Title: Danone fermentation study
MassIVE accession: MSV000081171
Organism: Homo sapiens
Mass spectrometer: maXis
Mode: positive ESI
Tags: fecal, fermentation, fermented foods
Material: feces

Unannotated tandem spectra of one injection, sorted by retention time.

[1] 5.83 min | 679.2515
337.1054; 100 | 365.1375; 51 | 338.1081; 24 | 366.1397; 12

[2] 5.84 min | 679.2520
337.1044; 100 | 365.1367; 66 | 338.1096; 20 | 366.1385; 15

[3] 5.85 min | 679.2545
337.1047; 100 | 365.1364; 56 | 338.1087; 19 | 366.1407; 13

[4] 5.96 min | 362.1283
163.0756; 100 | 105.0336; 21 | 164.0786; 13 | 362.1281; 10 | 301.1099; 4

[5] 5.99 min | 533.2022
362.1291; 100 | 163.0754; 25 | 503.1413; 15 | 105.0338; 13 | 363.1318; 11 | 399.1140; 10 | 197.0124; 9 | 301.1129; 5 |
215.0221; 4 | 504.1479; 4

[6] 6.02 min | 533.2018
362.1285; 100 | 163.0757; 17 | 503.1381; 11 | 363.1315; 11 | 105.0337; 8 | 399.1099; 8 | 521.1462; 6 | 301.1072; 6 |
215.0240; 5 | 504.1410; 5

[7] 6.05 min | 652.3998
337.1053; 100 | 652.3942; 62 | 133.0845; 55 | 177.1124; 46 | 365.1306; 42 | 338.1110; 41 | 89.0603; 39 | 649.4402; 34 |
407.2094; 32 | 353.1776; 28

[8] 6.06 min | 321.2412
321.2398; 100 | 319.2234; 14 | 303.2375; 9 | 111.0793; 9 | 245.2301; 8 | 263.2257; 6 | 285.1896; 5 | 297.1164; 5 |
113.0586; 5 | 163.0755; 5

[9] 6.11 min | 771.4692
771.4615; 100 | 768.9849; 49 | 769.4863; 39 | 89.0602; 14 | 133.0854; 9 | 247.2059; 7 | 291.2301; 7 | 177.1121; 6 |
728.4121; 6 | 221.1362; 4

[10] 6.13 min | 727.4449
727.4373; 100 | 724.9608; 42 | 725.4591; 29 | 133.0869; 12 | 89.0599; 9 | 177.1144; 6 | 221.1398; 5 | 247.2074; 4 |
716.9493; 3 | 243.1540; 3

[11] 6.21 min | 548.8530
548.8543; 100 | 89.0600; 58 | 133.0877; 53 | 540.3406; 43 | 177.1130; 33 | 477.2715; 30 | 254.1427; 28 | 85.1000; 28 |
540.8419; 28 | 291.2302; 28

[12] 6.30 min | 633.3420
337.1055; 100 | 338.1092; 17 | 319.2216; 6 | 371.2090; 5 | 631.4172; 4 | 630.9130; 4

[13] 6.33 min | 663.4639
663.4670; 100 | 661.4437; 28 | 365.1398; 14 | 184.0723; 12 | 133.0875; 6 | 366.1376; 6 | 337.0973; 4 | 89.0589; 4 |
661.3387; 4 | 661.9041; 3

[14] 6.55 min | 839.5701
839.5713; 100 | 835.6211; 4 | 836.6268; 3 | 133.0872; 1 | 837.6154; 1 | 177.1135; 1

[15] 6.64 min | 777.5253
445.2338; 100 | 355.2819; 99 | 446.2379; 23 | 356.2844; 21 | 389.1706; 6 | 774.5701; 5 | 133.0853; 5 | 773.5660; 4

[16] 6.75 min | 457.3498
457.3466; 100 | 455.3522; 15 | 233.1590; 3 | 395.3324; 3 | 207.1738; 3 | 173.1254; 3 | 215.1460; 2 | 229.1659; 2 |
399.3080; 2 | 141.0986; 2

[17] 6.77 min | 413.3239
413.3238; 100 | 395.3704; 6 | 396.3691; 4 | 119.0842; 3 | 397.3774; 2 | 411.3645; 2 | 143.0918; 2 | 145.1028; 2 |
261.2608; 2 | 133.0999; 2

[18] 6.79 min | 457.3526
457.3479; 100 | 455.3423; 12 | 337.1029; 3 | 437.3368; 3 | 439.3596; 3 | 233.1534; 2 | 149.0599; 2 | 247.1687; 2 |
196.1208; 2 | 351.2089; 2

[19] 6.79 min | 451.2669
451.2683; 100 | 435.3658; 13 | 239.1485; 6 | 253.1361; 6 | 135.1199; 6 | 419.3376; 4 | 337.2849; 4 | 263.2495; 4 |
352.8020; 4 | 436.3749; 4

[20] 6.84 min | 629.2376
629.2352; 100 | 337.1035; 25 | 338.1087; 19 | 611.4655; 14 | 261.1116; 12 | 409.1210; 12 | 410.1349; 6 | 410.3526; 6 |
133.0855; 6 | 311.2503; 5

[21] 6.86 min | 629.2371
629.2321; 100 | 409.1259; 27 | 338.1089; 24 | 89.0629; 16 | 133.0879; 11 | 337.1151; 10 | 611.4628; 10 | 427.3704; 10 |
507.2139; 9 | 311.2584; 9

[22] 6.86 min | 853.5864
853.5892; 100 | 851.5343; 69 | 808.0049; 14 | 365.1295; 8 | 133.0854; 6 | 805.5431; 6 | 529.3725; 5 | 809.0163; 5 |
806.5289; 5 | 489.2538; 5

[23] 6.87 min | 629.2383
629.2385; 100 | 261.1121; 15 | 409.1256; 14 | 133.0844; 10 | 507.2060; 6 | 611.4631; 5 | 627.3906; 4 | 325.2016; 4 |
410.1310; 3 | 338.1024; 3

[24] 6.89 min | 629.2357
629.2396; 100 | 261.1119; 25 | 409.1264; 15 | 611.4766; 14 | 337.1040; 13 | 89.0586; 9 | 627.4409; 7 | 197.2200; 5 |
612.4785; 5 | 311.2507; 5

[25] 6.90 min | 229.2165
229.2181; 100 | 89.0597; 11 | 85.1020; 7 | 109.1008; 7 | 83.0841; 7 | 207.0508; 7 | 81.0703; 5 | 95.0818; 5 |
131.0867; 5 | 167.1483; 4

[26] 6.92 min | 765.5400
765.5340; 100 | 337.1057; 5 | 763.5167; 4 | 762.5922; 4 | 338.1082; 4 | 761.5940; 4 | 662.9333; 3 | 761.5530; 3 |
457.2427; 2 | 220.9893; 2

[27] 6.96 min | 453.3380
451.2651; 100 | 453.3398; 71 | 205.1576; 17 | 229.1594; 14 | 435.3807; 10 | 163.1162; 10 | 239.1505; 9 | 437.3409; 9 |
435.3514; 9 | 233.1506; 8

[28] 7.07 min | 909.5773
909.5828; 100 | 863.5745; 14 | 905.6191; 12 | 471.3388; 9 | 449.3310; 8 | 201.1067; 8 | 905.4927; 8 | 158.0710; 6 |
904.5996; 6 | 389.2138; 6

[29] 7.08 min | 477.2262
477.2238; 100 | 363.1714; 16 | 419.2283; 12 | 475.3009; 11 | 308.1183; 9 | 475.3541; 9 | 251.0487; 8 | 307.1109; 8 |
457.3574; 6 | 103.0752; 6

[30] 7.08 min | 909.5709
909.5833; 100 | 863.5660; 12 | 905.5403; 6 | 465.3254; 6 | 129.0647; 6 | 317.6554; 5 | 906.5436; 5 | 471.3171; 5 |
864.5654; 5 | 905.6629; 5

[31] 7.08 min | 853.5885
853.5785; 100 | 808.0074; 27 | 851.5333; 24 | 850.5478; 13 | 477.2226; 10 | 851.4916; 9 | 165.0578; 8 | 849.6403; 8 |
565.2238; 7 | 223.0930; 7

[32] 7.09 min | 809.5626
809.5638; 100 | 337.1056; 7 | 805.6158; 5 | 495.2604; 5 | 492.3363; 4 | 641.4898; 4 | 496.2628; 4 | 405.2710; 4 |
491.3051; 4 | 805.5392; 4

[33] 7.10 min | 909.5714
909.5711; 100 | 87.0437; 15 | 863.5547; 12 | 117.0716; 7 | 343.2098; 7 | 171.0804; 7 | 905.6415; 7 | 365.1648; 6 |
395.2385; 6 | 464.2951; 6

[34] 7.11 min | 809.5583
809.5594; 100 | 338.1080; 13 | 495.2581; 13 | 337.1040; 10 | 495.3264; 7 | 573.3346; 7 | 805.5145; 7 | 449.3089; 7 |
483.3409; 6 | 761.4953; 6

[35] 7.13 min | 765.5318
765.5322; 100 | 449.3043; 49 | 337.1169; 6 | 761.5988; 5 | 663.0109; 5 | 763.5101; 5 | 450.2906; 4 | 173.1373; 4 |
365.1354; 4 | 762.4662; 4

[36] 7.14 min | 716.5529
716.5566; 100 | 87.0461; 21 | 89.0577; 20 | 615.4100; 19 | 306.2792; 16 | 713.4192; 16 | 699.5104; 13 | 186.1272; 12 |
197.2284; 12 | 614.3974; 12

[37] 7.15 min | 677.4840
677.4829; 100 | 365.1385; 40 | 337.1003; 19 | 366.1411; 6 | 338.1057; 6 | 133.0877; 4 | 89.0606; 3 | 674.4872; 2 |
673.9151; 2

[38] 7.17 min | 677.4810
677.4811; 100 | 365.1365; 45 | 337.1056; 22 | 366.1432; 7 | 338.1090; 6 | 674.5165; 2 | 163.0754; 2 | 674.4360; 2 |
142.9510; 2

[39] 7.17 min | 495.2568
493.3296; 100 | 495.2549; 56 | 439.1921; 10 | 493.2532; 5 | 475.3480; 4

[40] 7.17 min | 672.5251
672.5286; 100 | 655.4888; 54 | 337.1055; 32 | 89.0582; 29 | 133.0872; 24 | 338.1110; 20 | 516.8407; 16 | 498.6529; 14 |
528.7112; 13 | 140.1206; 12

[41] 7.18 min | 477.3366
477.3341; 100 | 251.0463; 39 | 363.1727; 38 | 419.2255; 10 | 475.3165; 9 | 307.1084; 7 | 364.1764; 6 | 420.2465; 5 |
180.1108; 4 | 474.3095; 4

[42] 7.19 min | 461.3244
461.3232; 100 | 458.3549; 19 | 440.3571; 11 | 459.3199; 7 | 422.3543; 7 | 459.3607; 6 | 293.1418; 6 | 187.1094; 5 |
427.3592; 4 | 321.2643; 4

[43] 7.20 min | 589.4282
589.4302; 100 | 411.3648; 18 | 412.3632; 3 | 429.3709; 2 | 571.4135; 1 | 587.4567; 1 | 586.4901; 1 | 403.2328; 1 |
133.0905; 1 | 192.1537; 1

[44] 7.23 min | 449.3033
449.3000; 100 | 447.3083; 14 | 89.0597; 9 | 421.3040; 9 | 435.3342; 8 | 435.3632; 8 | 239.1470; 8 | 347.2378; 8 |
411.3664; 7 | 381.2665; 7

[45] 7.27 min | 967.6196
967.6180; 100 | 921.6211; 14 | 922.6151; 10 | 963.6548; 9 | 87.0416; 7 | 965.6509; 6 | 452.1629; 5 | 634.1674; 4 |
366.1397; 4 | 959.4154; 4

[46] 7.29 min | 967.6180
967.6182; 100 | 963.6631; 9 | 964.6836; 7 | 921.6219; 7 | 964.0527; 4 | 962.6509; 4 | 651.2360; 4 | 965.6019; 4 |
649.3199; 4 | 939.3293; 4

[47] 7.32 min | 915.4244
601.3098; 100 | 602.3120; 27 | 315.0983; 8 | 603.3217; 7 | 677.9774; 6 | 179.0674; 5 | 527.2386; 5 | 545.2502; 4

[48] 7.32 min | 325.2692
325.2718; 100 | 123.1141; 15 | 203.0931; 10 | 191.0011; 8 | 286.3182; 8 | 175.1528; 7 | 207.0407; 7 | 179.1825; 7 |
283.3093; 6 | 81.0682; 5

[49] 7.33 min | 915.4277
601.3109; 100 | 602.3151; 30 | 315.0969; 9 | 259.0346; 7 | 677.9762; 7 | 603.3223; 6 | 789.9830; 6 | 499.2500; 5 |
179.0672; 5

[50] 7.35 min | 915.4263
601.3116; 100 | 602.3134; 34 | 315.0990; 9 | 789.9897; 6 | 259.0349; 5

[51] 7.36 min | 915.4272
601.3141; 100 | 602.3146; 26 | 315.0961; 9 | 179.0682; 5 | 499.2464; 5 | 527.2365; 4 | 259.0350; 4 | 603.3176; 4 |
789.9788; 4

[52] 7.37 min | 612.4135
612.4164; 100 | 393.3590; 28 | 610.0349; 18 | 277.2171; 18 | 593.4434; 18 | 609.4006; 18 | 117.0910; 17 | 175.1323; 17 |
180.9909; 16 | 610.5916; 15

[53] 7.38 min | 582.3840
262.9969; 100 | 579.3375; 60 | 180.9887; 46 | 235.0010; 31 | 580.3397; 30 | 449.1856; 22 | 263.9982; 22 | 191.0090; 22 |
216.9871; 22 | 506.2673; 21

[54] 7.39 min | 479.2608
479.2648; 100 | 164.9282; 13 | 315.1791; 13 | 159.1257; 12 | 146.1555; 11 | 462.3668; 10 | 274.1040; 10 | 387.2177; 10 |
151.1148; 9 | 357.1974; 9

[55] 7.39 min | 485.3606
485.3550; 100 | 443.3184; 13 | 157.1268; 11 | 177.0550; 9 | 463.3858; 9 | 467.4047; 9 | 236.9431; 9 | 384.8201; 9 |
297.2390; 8 | 365.1458; 8

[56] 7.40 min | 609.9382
117.0913; 100 | 601.4271; 38 | 607.4161; 37 | 119.0953; 34 | 605.3786; 30 | 175.1375; 28 | 609.9453; 26 | 522.3684; 23 |
349.2487; 22 | 389.2538; 22

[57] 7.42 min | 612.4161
612.4145; 100 | 215.1489; 15 | 117.0886; 14 | 175.1326; 10 | 609.4406; 6 | 186.1290; 6 | 609.9393; 6 | 101.0706; 5 |
601.9247; 5 | 244.1709; 5

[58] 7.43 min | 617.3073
617.3046; 100 | 315.0993; 22 | 614.4202; 18 | 179.0699; 10 | 269.1349; 10 | 331.0979; 7 | 389.1736; 6 | 615.4446; 6 |
543.2196; 5 | 259.0331; 5

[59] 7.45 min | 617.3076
617.3074; 100 | 615.4308; 20 | 614.4197; 13 | 315.0954; 9 | 515.2247; 6 | 613.9047; 5 | 389.1665; 5 | 614.3367; 4 |
390.1750; 4 | 487.1716; 4

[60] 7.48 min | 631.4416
631.4404; 100 | 629.4535; 12 | 101.0718; 10 | 629.4138; 7 | 319.2239; 7 | 281.1054; 5 | 382.8600; 5 | 628.4515; 4 |
343.6649; 4 | 475.3709; 4

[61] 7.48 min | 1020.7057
1020.7077; 100 | 87.0442; 58 | 172.9915; 20 | 716.5129; 19 | 979.6735; 19 | 331.1004; 18 | 1017.6503; 18 | 227.1252; 17 |
554.2015; 17 | 87.0247; 16

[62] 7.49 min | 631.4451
631.4418; 100 | 629.4436; 12 | 629.3994; 10 | 101.0657; 9 | 629.3671; 9 | 628.4422; 6 | 89.0583; 5 | 458.7402; 5 |
334.1831; 5 | 335.2163; 5

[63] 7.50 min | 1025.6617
1025.6664; 100 | 1021.6898; 16 | 87.0424; 13 | 495.3722; 9 | 866.1663; 8 | 551.3098; 6 | 397.3726; 6 | 247.1770; 5 |
337.1046; 5 | 374.0993; 5

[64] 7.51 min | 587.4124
587.4148; 100 | 585.4393; 21 | 233.1741; 10 | 117.0931; 9 | 429.3670; 6 | 137.1071; 5 | 340.3846; 5 | 166.1283; 5 |
146.1059; 5 | 110.1063; 4

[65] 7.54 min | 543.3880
543.3865; 100 | 177.0599; 14 | 381.1861; 13 | 541.3926; 11 | 193.0531; 9 | 251.0566; 9 | 263.0645; 8 | 526.4326; 8 |
233.0786; 7 | 530.2224; 7

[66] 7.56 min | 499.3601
499.3594; 100 | 497.3817; 9 | 496.5797; 8 | 479.0678; 7 | 497.2937; 7 | 227.1398; 6 | 197.1201; 5 | 263.9287; 5 |
494.4050; 5 | 264.1886; 4

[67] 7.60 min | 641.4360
641.4346; 100 | 305.1592; 9 | 630.9663; 8 | 273.1890; 7 | 117.0977; 7 | 233.1717; 6 | 639.4528; 5 | 159.8058; 5 |
638.4756; 4 | 325.2883; 4

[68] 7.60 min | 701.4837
701.4860; 100 | 699.4428; 15 | 699.4785; 11 | 699.5186; 11 | 404.2180; 10 | 403.2441; 9 | 351.1835; 8 | 262.9009; 7 |
457.2834; 7 | 365.1429; 7

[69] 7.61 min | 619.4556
117.0899; 100 | 175.1308; 76 | 233.1711; 43 | 617.4362; 36 | 617.3292; 34 | 204.1554; 32 | 118.0954; 25 | 108.0882; 22 |
317.1708; 22 | 146.1122; 21

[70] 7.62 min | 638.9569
117.0921; 100 | 338.1050; 54 | 638.9609; 53 | 175.1346; 45 | 325.1979; 42 | 331.7325; 31 | 636.4272; 30 | 337.1063; 29 |
233.1759; 24 | 186.1206; 24

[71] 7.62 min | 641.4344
641.4377; 100 | 117.0916; 9 | 639.4548; 9 | 325.1984; 8 | 638.9507; 7 | 273.1898; 7 | 337.1043; 6 | 630.4547; 5 |
233.1775; 4 | 175.1308; 3

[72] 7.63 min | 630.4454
117.0903; 100 | 186.1254; 70 | 215.1490; 62 | 175.1317; 50 | 233.1751; 42 | 628.6170; 28 | 291.2207; 24 | 630.4427; 24 |
627.4505; 23 | 505.3392; 19

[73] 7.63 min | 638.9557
638.9590; 100 | 635.4280; 57 | 337.1050; 54 | 186.1258; 51 | 117.0915; 46 | 630.4457; 40 | 175.1310; 39 | 233.1739; 34 |
362.1845; 33 | 309.2780; 31

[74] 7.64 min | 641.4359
641.4379; 100 | 117.0906; 7 | 639.4419; 7 | 186.1235; 6 | 638.9703; 5 | 337.0995; 4 | 175.1328; 4 | 447.2936; 3 |
215.1493; 3 | 620.8986; 3

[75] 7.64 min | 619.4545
175.1329; 100 | 117.0907; 88 | 233.1809; 38 | 146.1136; 35 | 137.1087; 31 | 617.4378; 30 | 87.0417; 28 | 204.1507; 28 |
617.4020; 20 | 149.0632; 17

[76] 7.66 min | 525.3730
525.3777; 100 | 523.3539; 10 | 522.6004; 5 | 523.6068; 3 | 189.0731; 3 | 89.0597; 3 | 317.3160; 3 | 175.1120; 2 |
401.0571; 2 | 367.3174; 2

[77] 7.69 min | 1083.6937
1083.6957; 100 | 1079.6495; 15 | 1079.7795; 15 | 1037.6956; 13 | 87.0447; 12 | 1053.5244; 9 | 1039.7098; 9 | 675.2834; 8 |
1080.7429; 8 | 817.2426; 8

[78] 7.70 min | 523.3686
523.3622; 100 | 521.3405; 64 | 203.1870; 13 | 475.5548; 12 | 516.5258; 11 | 282.2793; 10 | 340.2099; 10 | 456.2526; 10 |
123.0810; 10 | 221.1178; 10

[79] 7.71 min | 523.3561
523.3616; 100 | 521.3501; 18 | 137.1343; 4 | 520.4078; 4 | 423.3202; 3 | 443.4623; 3 | 441.3809; 3 | 387.2815; 3 |
502.3513; 3 | 311.1616; 3

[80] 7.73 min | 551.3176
551.3193; 100 | 549.3698; 10 | 87.0433; 7 | 298.3371; 6 | 477.2560; 6 | 337.0988; 6 | 451.2617; 5 | 251.0513; 5 |
203.1334; 5 | 467.3571; 4

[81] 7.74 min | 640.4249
640.4191; 100 | 638.4568; 25 | 305.1617; 23 | 244.1679; 19 | 325.2043; 17 | 337.1035; 17 | 344.9031; 15 | 455.3729; 14 |
637.4709; 13 | 273.1820; 13

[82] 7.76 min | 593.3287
593.3319; 100 | 591.4219; 12 | 537.2719; 12 | 573.3845; 11 | 310.3076; 10 | 591.3905; 10 | 87.0429; 10 | 126.0584; 9 |
495.3650; 9 | 226.0841; 9

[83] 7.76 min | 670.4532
670.4539; 100 | 101.0699; 24 | 668.4861; 20 | 331.2358; 19 | 667.5316; 13 | 117.0905; 13 | 667.9745; 13 | 668.3864; 13 |
667.4230; 13 | 193.1181; 11

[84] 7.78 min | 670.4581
670.4539; 100 | 667.5073; 32 | 667.9840; 15 | 337.1041; 14 | 668.4690; 13 | 365.1274; 12 | 117.0927; 12 | 667.4587; 10 |
371.2412; 7 | 474.3465; 7

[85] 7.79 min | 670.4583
670.4563; 100 | 668.4897; 19 | 667.5122; 19 | 668.5230; 13 | 667.9742; 9 | 117.0902; 8 | 175.1325; 7 | 365.1359; 6 |
667.3846; 6 | 186.1229; 5

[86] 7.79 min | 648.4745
337.1053; 100 | 338.1068; 18 | 117.0922; 16 | 175.1334; 11 | 233.1747; 10 | 645.4580; 8

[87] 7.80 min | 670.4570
670.4562; 100 | 117.0920; 9 | 668.4832; 9 | 667.9750; 7 | 659.9690; 6 | 142.9498; 4 | 659.4688; 4 | 175.1311; 4 |
667.5009; 3 | 365.1415; 3

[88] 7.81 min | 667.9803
186.1267; 100 | 659.9592; 56 | 117.0934; 48 | 273.1945; 45 | 142.9501; 43 | 81.0322; 37 | 175.1324; 34 | 311.2888; 33 |
244.1527; 32 | 338.1160; 30

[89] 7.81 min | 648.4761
337.1049; 100 | 117.0909; 26 | 175.1335; 19 | 338.1080; 17 | 204.1546; 9 | 233.1723; 7 | 645.4330; 6 | 646.4365; 5 |
146.1122; 4 | 118.0994; 4

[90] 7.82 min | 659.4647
117.0915; 100 | 186.1251; 50 | 175.1317; 41 | 656.5344; 39 | 244.1649; 27 | 657.4760; 25 | 233.1748; 16 | 302.2097; 15 |
349.2642; 15 | 166.1311; 15

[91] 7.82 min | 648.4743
337.1055; 100 | 117.0915; 29 | 175.1355; 10 | 338.1062; 10 | 146.1161; 6 | 101.0967; 4

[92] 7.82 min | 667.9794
667.9737; 100 | 665.4825; 55 | 117.0926; 52 | 659.4650; 43 | 244.1672; 37 | 137.1069; 31 | 175.1331; 29 | 233.1746; 29 |
157.1048; 27 | 337.1051; 27

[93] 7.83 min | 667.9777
244.1697; 100 | 667.9835; 90 | 302.2079; 77 | 186.1226; 69 | 215.1462; 68 | 175.1328; 66 | 283.2681; 43 | 273.1799; 43 |
665.4437; 40 | 665.4997; 40

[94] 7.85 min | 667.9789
667.9811; 100 | 233.1754; 62 | 273.1878; 44 | 175.1322; 42 | 117.0923; 42 | 244.1652; 41 | 215.1424; 38 | 659.9765; 31 |
87.0455; 30 | 665.4254; 30

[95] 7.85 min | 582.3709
582.3656; 100 | 258.1697; 17 | 87.0460; 16 | 579.8995; 16 | 579.3427; 13 | 102.1031; 12 | 151.1119; 11 | 580.3988; 11 |
81.0305; 10 | 199.1440; 9

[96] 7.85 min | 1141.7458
1141.7379; 100 | 1138.7925; 19 | 1095.7538; 10 | 196.8887; 9 | 243.1787; 9 | 337.1052; 8 | 819.4240; 8 | 415.0177; 7 |
145.0883; 7 | 291.2267; 7

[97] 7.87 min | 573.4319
573.4338; 100 | 257.0280; 37 | 313.0941; 13 | 443.2471; 11 | 149.0609; 8 | 211.0192; 6 | 165.0164; 6 | 258.0319; 5 |
115.0743; 5 | 369.1459; 4

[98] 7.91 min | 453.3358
453.3323; 100 | 169.1049; 14 | 187.1518; 14 | 390.1863; 10 | 155.1090; 9 | 241.1562; 9 | 159.1166; 8 | 233.8580; 8 |
439.3502; 8 | 451.2510; 8

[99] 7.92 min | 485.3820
485.3835; 100 | 483.3066; 12 | 482.5669; 8 | 125.1342; 7 | 127.0271; 7 | 264.8559; 7 | 373.1943; 7 | 185.1248; 5 |
328.6999; 5 | 193.1187; 5

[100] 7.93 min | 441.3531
441.3574; 100 | 425.3478; 17 | 438.5071; 13 | 439.5043; 7 | 423.3173; 7 | 215.1668; 6 | 147.1134; 5 | 145.1075; 5 |
336.9901; 5 | 253.2527; 5

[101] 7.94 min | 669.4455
669.4440; 100 | 667.4819; 14 | 667.4512; 11 | 666.4977; 11 | 666.7758; 8 | 229.1118; 8 | 272.1876; 8 | 325.1377; 8 |
115.0755; 7 | 505.3352; 7

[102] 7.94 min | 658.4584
215.1421; 100 | 117.0917; 94 | 214.1345; 77 | 243.1570; 72 | 115.0777; 65 | 186.1227; 61 | 305.1588; 54 | 81.0285; 53 |
299.7364; 53 | 87.0803; 52

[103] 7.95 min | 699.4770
699.4766; 100 | 697.4913; 18 | 540.4607; 11 | 337.1041; 10 | 233.1739; 9 | 302.7054; 8 | 99.0792; 8 | 696.5797; 7 |
697.0132; 7 | 273.1854; 7

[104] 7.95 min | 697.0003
337.1078; 100 | 697.0047; 89 | 302.2091; 54 | 175.1366; 43 | 291.2130; 40 | 693.5044; 39 | 386.7823; 37 | 233.1783; 35 |
691.4257; 34 | 401.2245; 32

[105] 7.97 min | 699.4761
699.4783; 100 | 697.5034; 18 | 696.9918; 11 | 337.1042; 10 | 117.0910; 8 | 186.1236; 6 | 696.4542; 5 | 233.1747; 5 |
459.3263; 5 | 99.0766; 5

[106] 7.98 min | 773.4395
459.3243; 100 | 460.3284; 28 | 337.1028; 14 | 338.1085; 5 | 461.3251; 5 | 773.4352; 4

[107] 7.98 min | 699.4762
699.4783; 100 | 696.9968; 14 | 697.5016; 9 | 459.3290; 8 | 244.1680; 8 | 175.1336; 5 | 337.1070; 5 | 696.4589; 4 |
460.3293; 4 | 349.1877; 4

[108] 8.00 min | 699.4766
699.4800; 100 | 697.0017; 13 | 697.5104; 11 | 117.0928; 6 | 273.1868; 4 | 175.1328; 3 | 688.4921; 3 | 233.1795; 2 |
302.2074; 2 | 215.1425; 2

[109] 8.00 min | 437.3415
437.3451; 100 | 163.1500; 4 | 109.1016; 3 | 147.1179; 3 | 149.0979; 3 | 173.1361; 3 | 137.1335; 3 | 267.1734; 3 |
123.0768; 3 | 201.1284; 3

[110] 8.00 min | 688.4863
175.1339; 100 | 117.0898; 56 | 186.1257; 48 | 233.1810; 27 | 215.1472; 26 | 244.1660; 25 | 99.0797; 20 | 81.0326; 17 |
331.2275; 15 | 302.2120; 14

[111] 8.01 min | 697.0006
696.9988; 100 | 117.0907; 54 | 688.9938; 27 | 186.1245; 23 | 302.2087; 19 | 81.0322; 17 | 447.2908; 17 | 175.1342; 16 |
304.2104; 16 | 255.1579; 15

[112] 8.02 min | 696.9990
215.1433; 100 | 696.9995; 83 | 273.1895; 57 | 117.0926; 55 | 175.1374; 52 | 186.1260; 51 | 693.4599; 43 | 389.2541; 36 |
447.2953; 36 | 688.4711; 35

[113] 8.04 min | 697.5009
697.5037; 100 | 117.0929; 61 | 563.3723; 42 | 233.1718; 38 | 389.2513; 37 | 99.0780; 34 | 175.1342; 30 | 621.4195; 30 |
215.1488; 28 | 311.2953; 26

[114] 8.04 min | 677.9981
365.1379; 100 | 337.1029; 47 | 366.1381; 22 | 233.1755; 21 | 117.0919; 20 | 338.1095; 16 | 204.1532; 14 | 108.0857; 12 |
175.1312; 12 | 262.1981; 10

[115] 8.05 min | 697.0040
697.0032; 100 | 117.0920; 69 | 273.1893; 55 | 215.1472; 47 | 337.1068; 37 | 389.2500; 36 | 175.1320; 33 | 331.2078; 26 |
505.3308; 24 | 688.9999; 24

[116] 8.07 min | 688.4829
117.0906; 100 | 215.1463; 62 | 233.1742; 48 | 175.1333; 48 | 186.1254; 48 | 157.1233; 28 | 244.1643; 26 | 686.4581; 25 |
99.0795; 22 | 445.2993; 21

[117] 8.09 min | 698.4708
698.4732; 100 | 117.0904; 19 | 175.1336; 16 | 696.4821; 13 | 331.2057; 12 | 695.9941; 12 | 337.1092; 10 | 387.2284; 9 |
401.2215; 9 | 506.3408; 9

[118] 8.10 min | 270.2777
270.2799; 100 | 253.2686; 10 | 121.1002; 7 | 252.2689; 6 | 231.1247; 5 | 230.1399; 5
